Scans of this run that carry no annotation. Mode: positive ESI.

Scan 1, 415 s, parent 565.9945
89.0601:5 102.0696:3 111.0417:4 121.0621:9 122.0664:3 133.0856:9 147.0833:4 155.0688:4 166.0907:5 177.1083:5 188.1138:4 199.0925:4 247.2024:8 271.1499:5 287.1405:4 331.1723:3 359.2017:4 363.1814:3 407.1979:9 451.2206:10 495.2550:6 496.2572:3 537.2866:3 563.9943:5 564.3235:9 564.3821:4 565.9899:100

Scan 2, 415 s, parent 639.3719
121.0645:6 133.0853:14 144.0771:5 155.0070:11 163.1126:5 166.0898:7 177.1090:9 211.0397:5 233.0728:8 247.2034:5 290.9995:6 291.2264:8 311.2592:9 313.2699:49 314.2742:14 327.2316:5 336.1285:5 375.1940:5 407.1967:7 419.2258:6 495.2478:7 570.3162:5 595.3422:16 595.6671:6 596.0300:5 610.3405:8 637.3965:5 639.3713:100

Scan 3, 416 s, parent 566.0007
89.0593:6 107.0496:7 121.0630:14 133.0857:17 139.0718:8 144.0814:7 149.0984:7 161.0952:6 166.0937:7 177.1140:10 199.0958:7 243.1236:7 248.2175:8 271.1527:7 315.1805:7 320.2606:6 335.1248:7 363.1814:7 405.2148:7 407.2018:17 451.2328:11 452.2396:9 495.2561:9 507.2823:8 522.3030:7 539.3029:7 563.9855:13 566.0001:100

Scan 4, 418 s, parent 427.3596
112.0773:100 113.0809:8 126.0927:6 129.1045:9 130.0887:12 154.0889:6 171.1147:4 172.1004:28 173.1026:5 189.1267:56 190.1293:6 368.3199:6

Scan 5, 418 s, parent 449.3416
56.0409:1 98.9832:1 130.9719:1 132.9931:1 150.0923:4 155.0713:1 159.1185:1 166.0841:1 173.0814:1 179.1091:1 193.0993:3 194.0814:12 195.0837:1 203.1167:1 209.1335:4 210.1394:1 211.1078:4 211.1405:1 226.1567:2 227.1272:1 244.1432:1 285.1484:1 290.7007:1 338.2221:1 347.2312:1 374.2033:1 447.3088:1 449.3413:100

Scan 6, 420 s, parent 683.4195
89.0623:1 93.0770:1 120.0828:2 133.0889:4 135.0828:1 144.0800:2 147.0848:2 147.1018:1 149.1007:1 155.0757:1 165.0939:1 166.0915:1 177.1137:3 188.1100:2 221.1413:1 237.1459:1 243.1252:1 247.2100:1 291.2365:3 314.1808:1 407.2124:1 407.2935:4 451.2451:2 617.3748:2 640.3591:1 680.4150:1 681.4274:2 683.4189:100

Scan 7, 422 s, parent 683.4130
102.0648:3 121.0637:5 133.0875:3 135.0817:2 144.0754:3 163.1097:2 166.0903:5 175.1152:2 198.9755:2 221.1390:2 257.1345:2 336.2498:2 361.2793:2 373.2829:3 377.1705:2 407.1980:3 407.2892:5 408.2098:2 408.2933:3 451.2228:2 463.2484:2 495.2621:2 617.3708:2 617.8770:2 620.3366:2 640.8514:2 658.3601:2 683.4140:100

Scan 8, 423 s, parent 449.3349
127.0905:3 132.0516:4 136.9403:3 150.0892:4 158.0471:3 166.0827:4 186.1311:3 187.1332:3 189.0444:4 191.0917:3 192.0850:4 194.0785:8 209.1303:11 210.1364:5 211.1085:7 211.1504:4 226.1553:3 227.1507:3 233.0945:3 264.7436:3 315.1907:5 349.8981:3 367.7688:3 391.3690:4 392.2145:6 423.2371:3 446.9073:3 449.3345:100

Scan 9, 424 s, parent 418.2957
74.0762:5 95.0500:8 119.0479:13 120.0864:4 121.0983:6 123.0411:23 136.0755:100 137.0797:11 147.0441:16 147.0669:6 165.0554:66 166.0574:10 176.8944:4 182.0803:33 183.0843:7 292.1894:4 356.2121:5

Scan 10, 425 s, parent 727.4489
87.0469:2 107.0840:1 121.0694:2 133.0920:1 146.0888:1 169.0323:2 182.0900:2 189.1182:1 198.9837:1 219.0808:1 219.1362:2 232.1303:2 244.3010:1 288.1428:2 291.2320:2 344.2159:2 392.2285:2 429.2727:2 440.2892:2 441.2911:2 450.3369:2 452.3365:1 497.4691:1 661.3985:2 683.4135:2 688.3772:1 690.4135:2 727.4554:100

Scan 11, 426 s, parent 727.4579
102.0721:1 108.1068:1 112.0529:1 124.0764:1 133.0878:1 171.0695:1 175.0721:1 182.0817:2 207.0937:1 291.2390:2 327.1813:1 345.2229:1 357.2320:1 361.2818:2 375.3098:1 378.2540:1 429.2545:1 430.2502:1 431.2480:1 440.2693:1 517.2917:1 537.7733:1 641.3500:1 691.9547:1 704.0659:1 725.4073:1 725.4947:1 727.4589:100

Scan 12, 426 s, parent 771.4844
89.0579:2 134.9839:1 148.0612:3 149.0713:1 175.0466:1 183.1032:1 195.0014:2 222.9726:1 248.2224:1 273.1229:2 279.1570:2 291.2422:2 307.6740:1 388.2242:1 398.2233:1 469.2242:2 471.2612:2 472.3468:2 474.2472:1 481.7880:2 495.2680:1 596.0584:1 639.3977:2 727.4583:1 735.4525:2 752.3834:1 769.5089:2 771.4822:100

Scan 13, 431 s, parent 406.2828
91.0514:4 119.0461:13 123.0402:20 136.0720:100 137.0751:9 147.0396:12 165.0506:63 166.0523:9 182.0761:33 183.0820:5

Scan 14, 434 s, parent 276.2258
91.0533:10 95.0831:7 105.0677:12 109.0955:7 121.0251:23 121.0988:10 129.0708:7 137.0988:8 149.0213:100 154.0714:7 155.0814:11 163.1461:7 173.1284:7 178.0795:7 181.0430:9 192.0959:9 198.9476:7 200.1129:7 203.0851:7 204.0914:10 205.1983:10 233.1289:7 238.0183:7 253.1447:12 256.2629:9 271.1534:19 272.1657:7 274.2710:20

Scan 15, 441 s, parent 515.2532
86.0924:1 120.0786:2 142.9532:1 166.0842:1 239.1579:1 242.2495:2 265.2321:1 268.7891:1 275.1958:3 276.2288:6 284.7479:1 291.1914:2 311.2899:1 318.3122:1 331.2249:12 331.2744:2 332.2302:3 333.2455:1 340.9716:1 341.3067:2 369.7270:1 444.2509:1 491.2236:1 500.2444:1 513.2336:1 513.3260:1 513.3592:1 515.2528:100

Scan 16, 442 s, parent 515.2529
134.0801:2 143.0937:2 164.9276:2 189.0953:3 192.2119:2 198.9771:5 202.0583:2 218.9303:2 226.0526:2 260.1962:2 264.2289:4 275.1992:4 276.1902:2 276.2302:3 284.2721:2 286.3203:2 321.2350:2 331.2210:13 332.2336:4 341.3012:3 347.2187:2 404.6657:2 436.2097:2 442.4640:2 456.3920:2 479.1171:2 502.9915:2 515.2532:100

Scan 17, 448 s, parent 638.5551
313.2836:5 321.2503:11 322.2831:100 323.2854:24 339.2615:18 340.2664:5

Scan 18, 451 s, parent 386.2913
81.0713:9 95.0912:15 97.1028:8 98.1045:7 102.0583:7 103.0570:6 104.0583:67 106.0776:6 107.0919:17 109.1081:8 120.0871:26 124.1314:8 133.0383:93 135.0365:9 135.1231:9 149.1419:15 150.0655:100 152.0590:12 166.0901:8 231.2252:7 237.2310:7 264.2418:6 292.2835:8 293.2854:7 338.2860:48 339.2887:8 340.2967:9 384.2716:8

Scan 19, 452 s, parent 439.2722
84.0821:5 112.0751:14 136.0612:7 137.1351:7 137.9258:5 138.1360:5 141.0169:7 145.0859:5 149.1123:5 163.0741:5 163.1105:7 167.1060:5 169.0332:8 172.0984:7 173.1519:5 175.1536:6 191.1095:100 192.1132:6 240.1772:5 243.2710:5 293.2107:5 299.2631:36 300.2634:13 317.2137:6 322.2462:6 437.2004:6 437.2920:6 439.2717:22

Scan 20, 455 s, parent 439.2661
95.0869:5 106.9483:4 108.0882:4 116.0718:5 116.9861:4 135.0786:11 139.1100:4 144.0935:4 149.0494:4 153.0834:4 159.0891:11 173.0944:7 180.0307:4 188.0706:11 189.0717:4 189.0908:4 190.0954:5 191.1072:94 192.1122:7 206.0936:4 207.2053:4 233.1931:8 283.1167:4 299.2571:24 300.2630:8 340.2564:5 437.1923:5 439.2649:100

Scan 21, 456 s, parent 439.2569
81.0658:3 86.0923:3 86.1071:3 110.0769:3 112.9972:4 121.0869:3 128.0576:3 133.0609:3 135.0760:6 137.0581:4 139.0880:2 159.0887:6 161.1425:3 165.0751:3 169.0215:5 172.0901:3 191.1022:39 192.1041:6 204.1642:3 209.1538:2 233.1874:4 279.1173:3 299.2491:18 300.2527:6 340.9933:3 365.7427:3 396.2335:3 439.2560:100

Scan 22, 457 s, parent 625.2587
155.0079:10 299.2508:62 300.2535:14 329.9492:6 339.2425:6 393.9570:6 455.9738:4 475.9813:4 477.9785:9 539.9927:14 540.9918:6 558.0039:6 622.0142:100 623.0167:38 623.3625:12

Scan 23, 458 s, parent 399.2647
95.0835:30 100.9991:12 101.0209:51 102.0226:15 109.0993:22 120.0788:100 121.0191:13 123.1128:17 131.0079:12 137.1357:14 148.0568:16 175.0530:20 188.0661:23 207.2099:13 243.2240:19 262.1209:13 294.9144:12 296.2888:42 299.2557:28 300.2545:20 311.2871:22 317.1975:15 331.2136:28 379.3146:23 396.2456:20 397.2475:74 397.3180:19 399.2636:58

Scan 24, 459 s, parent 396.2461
79.0524:7 83.0830:6 101.0193:9 119.0460:7 128.0510:6 136.0570:6 172.0367:34 173.0407:6 189.1059:7 190.0889:7 194.0918:6 200.1341:6 213.1606:7 214.0031:7 226.0267:6 240.9176:7 267.1633:6 296.2855:6 299.2552:8 308.3001:7 310.3019:10 325.2016:7 335.7100:6 339.2670:6 350.2327:6 378.2380:7 394.2723:10 396.2429:100

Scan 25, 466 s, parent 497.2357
85.1072:3 119.0837:2 130.0823:2 136.0580:4 161.0934:2 173.1181:2 175.1418:3 200.1665:2 209.0808:2 225.0789:3 243.2701:2 255.1696:2 258.0068:3 272.1713:3 273.1780:3 287.1980:3 297.0441:2 313.2093:3 323.1790:2 361.2189:2 421.3152:2 437.0218:2 453.2541:4 455.8574:2 459.2776:3 495.2520:2 495.3178:4 497.2345:100

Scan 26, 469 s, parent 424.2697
86.0586:9 109.0939:7 113.0007:9 115.0641:7 120.0449:11 120.0776:6 126.0335:6 133.0652:8 142.0711:10 152.0525:6 153.0912:10 161.0992:7 179.1011:6 188.0606:20 209.1496:6 217.0864:8 225.1084:8 289.1003:6 289.1544:8 299.1779:10 299.2020:7 324.3237:10 329.1938:14 341.4135:8 355.1842:7 413.1797:6 422.2575:60 424.2695:100

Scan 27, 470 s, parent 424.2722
97.0664:4 108.0776:3 120.0772:3 122.0953:4 133.0822:3 134.8747:3 163.1449:3 172.0352:3 179.0944:3 188.0640:19 189.0949:3 229.1606:3 234.2958:3 236.0426:3 281.1371:3 293.1676:6 294.1640:5 312.1895:3 312.2238:3 321.0849:3 324.3295:4 329.1947:4 354.2733:3 358.2355:3 365.2490:4 377.2469:3 422.2588:9 424.2722:100

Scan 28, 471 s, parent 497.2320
111.1181:3 145.0829:2 181.1140:2 205.8609:2 210.1269:2 221.2168:2 245.1602:3 249.0381:2 252.0020:2 271.0629:2 282.2482:2 288.0893:2 299.1844:3 300.1923:2 313.2069:4 325.2732:2 326.1956:2 379.1857:2 389.7486:2 440.2364:2 441.2055:3 455.2078:2 459.2157:3 479.2079:2 493.3029:2 494.5600:3 495.3416:2 497.2309:100

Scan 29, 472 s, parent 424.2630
70.9681:2 79.0505:5 121.0999:2 123.1093:2 129.0486:2 135.1080:2 142.0562:2 143.0421:2 160.0790:2 163.1385:2 164.1480:2 166.0740:2 175.0556:3 188.0605:22 189.0628:4 211.1345:2 233.2131:3 311.1712:2 321.2420:2 325.2563:2 329.1795:5 330.1920:2 365.9547:2 379.1959:2 421.3141:2 422.1101:2 422.2430:3 424.2630:100

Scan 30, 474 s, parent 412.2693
101.0208:10 109.0985:6 112.0754:5 120.0768:16 122.0884:5 139.0784:5 140.0695:5 150.0619:5 153.0929:5 166.0845:7 181.1429:5 184.9891:6 188.0636:11 240.1307:5 271.1211:6 282.2671:8 301.1286:5 309.2653:5 310.2975:7 311.1835:5 312.1886:5 314.2121:5 314.2565:5 327.2159:14 339.2070:5 373.2300:5 410.4688:6 412.2701:100

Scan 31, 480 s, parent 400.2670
93.0662:2 103.0509:4 104.0491:3 109.0995:2 120.0760:45 121.0770:3 121.0997:3 131.0473:2 133.0253:3 137.1292:2 149.0523:2 150.0502:4 166.0797:12 176.0553:2 296.2856:4 400.2653:100

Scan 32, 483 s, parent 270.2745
81.0680:4 86.0616:4 88.0737:5 97.0630:6 102.0876:8 105.0699:4 111.0494:5 111.0796:7 114.0908:4 115.1357:5 116.1056:7 117.0668:6 121.1027:4 124.1095:4 145.0979:6 147.0801:4 159.1149:5 161.1256:9 163.1083:9 165.1576:5 172.1275:6 172.1625:7 173.0939:6 175.1465:5 201.1593:8 215.1412:6 258.1918:6 270.2740:100

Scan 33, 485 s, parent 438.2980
80.9711:2 93.0718:2 95.0830:2 107.0489:4 125.0192:2 126.0952:2 142.0730:2 149.1028:3 151.0853:2 163.1180:2 166.0835:3 167.1028:2 180.0040:2 181.0831:2 182.9337:2 183.0950:2 188.0690:23 214.0223:2 255.1256:2 272.2310:3 287.2694:2 291.2220:2 299.2550:4 327.2279:4 383.2306:2 392.3399:2 400.2769:2 438.2975:100

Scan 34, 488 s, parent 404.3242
114.1001:12 120.0854:24 132.0540:11 136.0404:10 136.0649:16 137.0657:19 137.1323:10 138.9144:12 140.1095:10 154.1024:11 156.9734:11 171.1414:23 177.1318:12 189.1324:18 242.0753:12 245.1938:15 254.0950:10 273.1559:19 300.8853:10 330.2267:18 339.1844:11 341.1805:12 343.2715:11 357.1548:10 359.9291:14 363.2443:11 364.2035:10 404.3240:100

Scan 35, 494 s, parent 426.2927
80.9452:4 107.0520:4 120.0776:5 130.0873:5 153.0867:6 154.9048:5 159.0893:4 160.0758:4 167.1037:7 188.0648:23 189.0700:6 193.0844:4 219.2398:4 255.1134:4 269.7421:4 285.2585:4 311.1464:4 311.1780:4 324.3331:6 325.2017:7 371.2078:5 383.2888:4 386.1704:5 412.7148:4 423.2613:6 424.2799:20 424.3294:6 426.2914:100

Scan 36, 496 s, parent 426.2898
73.9638:8 106.0765:11 111.0390:11 128.9643:10 142.0585:10 156.9542:8 167.1051:8 176.0594:10 189.0712:10 197.7852:9 207.1044:8 257.1765:10 281.1652:9 285.2337:9 292.0145:8 294.2097:8 307.1876:8 309.1418:8 318.1508:8 324.2860:11 350.1710:9 383.2746:10 400.1006:9 409.1135:9 423.2696:12 424.2755:48 424.3675:10 426.2861:100

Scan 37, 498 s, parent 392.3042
91.0518:11 105.0670:10 120.0777:18 121.0780:11 131.0831:10 149.0188:22 156.0755:11 160.1297:11 161.1300:10 174.9603:12 194.1000:11 196.0797:11 223.1427:11 240.1282:13 266.0784:10 267.1918:10 307.1477:10 325.1643:11 327.1500:19 343.2054:10 343.8260:12 349.2248:12 350.2883:21 353.2001:10 375.2928:11 390.2516:11 390.3066:12 392.3029:100

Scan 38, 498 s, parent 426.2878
117.9811:7 121.1044:7 133.0592:6 162.0726:6 172.0329:8 172.0955:6 177.1256:6 182.1105:8 183.1529:8 188.0655:42 189.0658:13 191.0984:6 261.1467:8 282.1145:6 295.1917:7 301.1397:6 313.1998:8 313.2608:8 324.3119:11 324.3882:8 331.2033:6 338.2642:7 342.6658:7 353.0058:7 408.2795:8 423.2563:10 424.2698:32 426.2859:100

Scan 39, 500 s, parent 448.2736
101.0660:11 102.0637:9 112.0789:10 119.0947:9 134.0921:9 136.0547:9 138.0621:9 144.0779:10 154.9663:9 181.0889:11 195.0807:10 242.9141:9 255.1224:9 295.1153:10 301.1046:9 331.2018:17 351.1034:11 363.2946:10 369.3517:11 401.2497:10 402.2366:12 403.1262:9 427.2244:9 433.2404:9 446.1791:9 446.2589:11 446.3414:12 448.2735:100

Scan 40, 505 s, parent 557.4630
299.1966:5 301.2180:100 302.2232:13

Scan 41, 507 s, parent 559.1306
95.8872:4 101.0713:5 111.1143:4 199.0937:4 204.1065:4 207.0311:4 225.0427:10 240.9137:6 271.2261:4 282.0493:4 287.2090:4 301.0509:8 301.2113:70 302.2137:17 303.0677:4 303.2303:6 309.0704:4 316.3542:4 334.1566:4 350.2702:4 356.2783:4 358.0628:8 359.0670:4 443.1332:4 494.3130:4 497.9927:4 545.2536:4 559.1310:100

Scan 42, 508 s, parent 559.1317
90.9818:6 123.0268:6 133.0897:6 155.0871:7 156.1287:6 159.9975:6 184.9858:6 194.8390:6 225.0507:6 234.9313:7 240.9242:6 262.9096:6 286.1991:6 287.0056:8 291.1812:5 301.2125:59 302.2197:25 317.1399:6 318.1458:8 357.0606:10 358.0749:6 383.8498:7 401.2577:7 506.2155:6 519.2567:11 548.0051:7 554.8907:8 559.1318:100

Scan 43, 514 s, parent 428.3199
98.9877:7 105.0674:9 106.0683:9 107.0615:8 121.0659:8 132.1058:8 151.0884:8 156.0971:9 158.9715:7 167.0909:8 184.8921:8 188.0928:7 189.1303:7 189.1604:7 197.0748:9 226.1322:7 255.0642:10 270.7211:7 286.2475:7 295.1798:8 298.1176:7 301.1595:8 311.1561:9 315.2477:7 315.8657:8 324.3428:7 421.6768:8 428.3179:100

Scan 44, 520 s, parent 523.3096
120.0344:5 122.0992:6 123.1118:5 124.0754:5 136.0578:8 189.0477:5 195.0584:23 240.9104:5 281.0941:28 282.0962:14 287.2318:5 295.1121:7 299.0689:5 329.3106:5 330.0145:5 337.2255:6 351.2438:6 366.1257:5 437.2761:34 438.2759:12 439.3134:5 481.2374:8 507.4038:6 508.4149:5 520.2618:5 521.3947:6 521.4400:7 523.3087:100

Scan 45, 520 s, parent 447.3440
120.0736:5 142.9282:5 147.8466:5 155.1004:4 166.0816:12 167.0754:5 170.0512:5 189.9343:4 204.0813:4 235.1172:4 255.2079:5 257.1616:5 271.2517:5 282.2762:7 309.2370:6 310.2096:4 315.1837:5 316.2539:5 323.1208:5 329.0798:4 343.0143:4 353.2474:4 381.3007:5 421.2206:5 444.4240:5 445.2578:5 445.2874:8 447.3430:100

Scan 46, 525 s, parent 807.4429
95.0867:7 103.0841:7 123.1120:7 156.0967:7 158.0925:7 168.0296:8 181.9433:6 227.8049:6 229.0457:9 229.2654:6 234.9745:7 257.2144:40 258.2113:12 268.8224:6 271.2288:85 272.2280:17 285.2405:100 286.2443:23 286.2972:8 287.2512:6 290.7240:7 299.2592:39 300.2610:8 474.2914:7 481.9025:6 499.3209:6 555.3883:6 583.3856:6

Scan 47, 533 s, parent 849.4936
123.1239:6 124.0778:5 144.0839:7 155.0221:6 188.0939:5 197.1373:5 199.0146:5 206.1931:5 225.9356:6 229.0569:5 231.9362:5 257.2086:6 272.9803:6 274.9762:5 285.2505:9 286.2428:9 299.2623:100 300.2632:29 301.2708:8 327.2912:7 376.1966:5 488.2513:5 515.2252:6 521.4542:6 523.4651:11 583.3979:5 590.7192:6 812.5415:5

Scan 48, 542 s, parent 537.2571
84.0126:4 102.0833:4 105.0591:4 125.9223:5 186.0290:5 195.0449:4 196.0038:7 196.0601:4 232.9809:4 240.9088:4 250.9083:4 267.1719:5 277.2070:4 283.0726:5 284.2655:6 296.2221:4 296.2834:5 303.2043:4 311.2584:4 329.2094:5 353.2036:3 358.3893:3 443.3077:4 483.9515:6 535.2658:7 535.3854:5 535.4306:6 537.2574:100

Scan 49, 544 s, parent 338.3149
95.0814:13 105.0592:12 106.9791:11 110.0938:9 126.0459:11 130.1127:11 131.0759:11 135.9197:13 136.0472:10 137.1287:14 139.0992:9 144.1331:9 159.1489:11 193.1019:10 213.1082:9 225.0409:9 227.1841:11 255.2012:13 255.8145:9 256.2431:100 257.2437:18 258.2542:16 265.1599:10 268.0877:9 273.2057:9 279.0258:9 298.2883:11 338.3145:18

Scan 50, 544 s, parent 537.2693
138.0181:9 146.0775:9 152.0477:13 178.9063:12 184.8551:11 184.8766:15 193.0798:8 196.0049:9 197.0862:10 197.1811:8 203.1605:10 208.2493:11 210.8189:11 211.0821:11 227.0972:8 271.0381:11 283.2421:9 300.1891:9 311.2668:17 329.2205:9 330.1853:8 334.1779:9 362.0786:9 380.7302:9 390.7638:11 535.2725:23 535.3956:14 537.2704:100

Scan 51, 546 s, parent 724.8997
87.0331:16 146.0797:16 155.0105:15 186.1080:15 194.9805:20 198.9523:30 214.0951:18 223.0487:24 241.0560:15 242.0553:15 309.1318:18 342.0672:15 346.9374:17 397.2120:18 421.2078:22 487.2860:19 489.7728:15 526.7344:15 563.4020:17 566.2744:16 637.8801:17 658.3550:16 659.3602:15 680.0239:15 685.3730:25 722.4071:18 722.4535:15 724.8936:100

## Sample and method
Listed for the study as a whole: Staphylococcus aureus, Staphylococcus haemolyticus, Acinetobacter pittii, Pantoea conspicua
MS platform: maXis
Study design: Bacterial isolates from the International Space Station were extracted with 50% methanol and profiled by C18 LC-MS/MS in positive mode. The study pairs metabolomic data with metagenomes of each isolate. Runs include isolate samples, solvent and resuspension buffer blanks.
Extract: 50% methanol
Material: bacterial isolate extract
Method: C18 reversed phase, positive mode, maXis Impact
Project: Metabolome vs Metagenome Project
MassIVE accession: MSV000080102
